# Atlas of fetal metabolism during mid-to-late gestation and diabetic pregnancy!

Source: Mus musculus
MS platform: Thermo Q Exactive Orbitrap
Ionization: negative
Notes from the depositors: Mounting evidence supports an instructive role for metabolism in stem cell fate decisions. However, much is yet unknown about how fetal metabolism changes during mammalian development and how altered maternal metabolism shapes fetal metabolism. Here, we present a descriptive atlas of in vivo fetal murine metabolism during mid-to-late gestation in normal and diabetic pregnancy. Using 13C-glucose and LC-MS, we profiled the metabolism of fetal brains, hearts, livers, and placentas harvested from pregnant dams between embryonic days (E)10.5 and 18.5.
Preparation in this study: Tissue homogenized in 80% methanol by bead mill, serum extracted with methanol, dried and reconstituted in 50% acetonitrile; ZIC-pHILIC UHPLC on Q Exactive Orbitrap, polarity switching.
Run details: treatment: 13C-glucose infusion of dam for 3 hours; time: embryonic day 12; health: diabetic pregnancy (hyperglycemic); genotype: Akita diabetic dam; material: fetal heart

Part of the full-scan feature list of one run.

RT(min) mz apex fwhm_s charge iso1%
0.59 128.9954 3.6e5 17 - -
0.87 75.0073 3.2e5 27 - -
1.05 128.9954 3.6e5 27 - -
1.42 653.2993 2.6e6 22 1 36
1.42 885.5469 2.2e6 14 1 58
1.42 883.5317 1.1e6 14 1 54
1.42 762.5060 5.6e5 20 1 51
1.42 747.5154 5.4e5 20 1 72
1.42 746.5106 4.6e5 25 - -
1.42 857.5164 4.5e5 17 - -
1.42 722.5108 4.4e5 22 - -
1.42 972.5735 4.2e5 17 - -
1.42 77.4778 3.8e5 17 - -
1.42 564.3429 3.7e5 22 1 44
1.42 738.5056 3.3e5 28 1 47
1.42 485.2023 3.2e5 25 - -
1.42 335.1516 3.2e5 22 - -
1.42 764.5207 3.1e5 22 1 62
1.42 75.0072 3.0e5 20 - -
1.42 788.5213 2.7e5 17 - -
1.42 766.5362 2.5e5 25 - -
1.42 332.1727 2.5e5 20 - -
1.42 417.2093 2.4e5 17 - -
1.47 485.2808 2.3e8 22 1 32
1.47 339.1986 1.7e7 25 1 19
1.47 697.2892 8.1e6 20 1 40
1.47 818.5531 1.7e6 31 1 55
1.47 842.5531 1.7e6 28 1 49
1.47 255.2741 1.6e6 14 - -
1.47 866.5528 1.1e6 22 1 54
1.47 283.3130 9.5e5 14 - -
1.47 470.2553 8.4e5 20 1 23
1.47 327.2315 8.4e5 22 1 25
1.47 868.5670 8.1e5 25 1 54
1.47 483.2742 7.6e5 19 1 35
1.47 353.1992 6.7e5 22 - -
1.47 870.5834 6.6e5 34 - -
1.47 681.2940 6.5e5 20 1 36
1.47 297.2789 6.4e5 19 - -
1.47 335.1855 5.6e5 25 - -
1.47 121.3210 5.2e5 22 - -
1.47 323.1679 4.8e5 19 - -
1.47 790.5232 4.4e5 19 - -
1.47 381.2303 4.2e5 25 - -
1.47 283.2962 3.9e5 25 - -
1.47 183.0097 3.6e5 19 - -
1.47 326.1464 3.6e5 25 - -
1.47 337.1832 3.2e5 17 - -
1.47 892.5684 3.2e5 25 1 56
1.47 890.5525 3.1e5 22 - -
1.47 840.5362 2.7e5 19 - -
1.47 678.2946 2.5e5 17 - -
1.47 337.3106 2.2e5 28 - -
1.51 283.2634 1.8e8 25 1 20
1.51 547.2810 5.5e7 19 1 33
1.51 311.1677 3.1e7 19 1 19
1.51 325.1832 2.7e7 19 1 20
1.51 297.1520 1.1e7 19 1 18
1.51 281.2481 7.5e6 22 1 19
1.51 269.2480 3.8e6 19 1 14
1.51 265.1473 2.1e6 19 1 14
1.51 255.2460 2.0e6 16 - -
1.51 308.2949 1.6e6 25 - -
1.51 298.2376 1.5e6 19 - -
1.51 275.1678 1.2e6 16 - -
1.51 303.1988 1.2e6 22 1 19
1.51 820.5682 1.1e6 34 1 40
1.51 485.1637 1.1e6 17 1 27
1.51 844.5666 1.0e6 28 1 44
1.51 313.0778 1.0e6 19 1 18
1.51 309.1736 9.6e5 19 - -
1.51 792.5377 9.3e5 31 1 50
1.51 227.2353 7.8e5 14 - -
1.51 255.2857 7.8e5 19 - -
1.51 255.2606 7.3e5 25 - -
1.51 295.2265 6.0e5 19 - -
1.51 267.2321 5.6e5 19 - -
1.51 303.2321 4.9e5 22 - -
1.51 846.5822 4.4e5 36 1 49
1.51 816.5369 4.1e5 28 1 57
1.51 70.8159 4.0e5 22 - -
1.51 339.2893 3.5e5 25 - -
1.51 485.2131 3.4e5 14 - -
1.51 894.5817 3.2e5 17 - -
1.51 428.2061 2.5e5 22 - -
1.51 397.2250 2.4e5 25 - -
1.51 309.2788 2.4e5 11 - -
1.51 473.2800 2.3e5 25 - -
1.51 182.9583 2.2e5 25 - -
1.56 255.2321 3.7e8 19 1 18
1.56 227.2007 2.1e8 17 1 14
1.56 447.1328 1.0e7 19 1 21
1.56 449.1487 9.5e6 19 1 17
1.56 297.2425 8.6e6 19 1 20
1.56 248.0792 6.1e6 17 2 28
1.56 269.2115 6.0e6 17 1 16
1.56 357.2999 4.4e6 25 1 25
1.56 241.2163 4.1e6 19 1 14
1.56 342.2638 3.2e6 28 1 23
1.56 213.1848 2.3e6 17 1 15
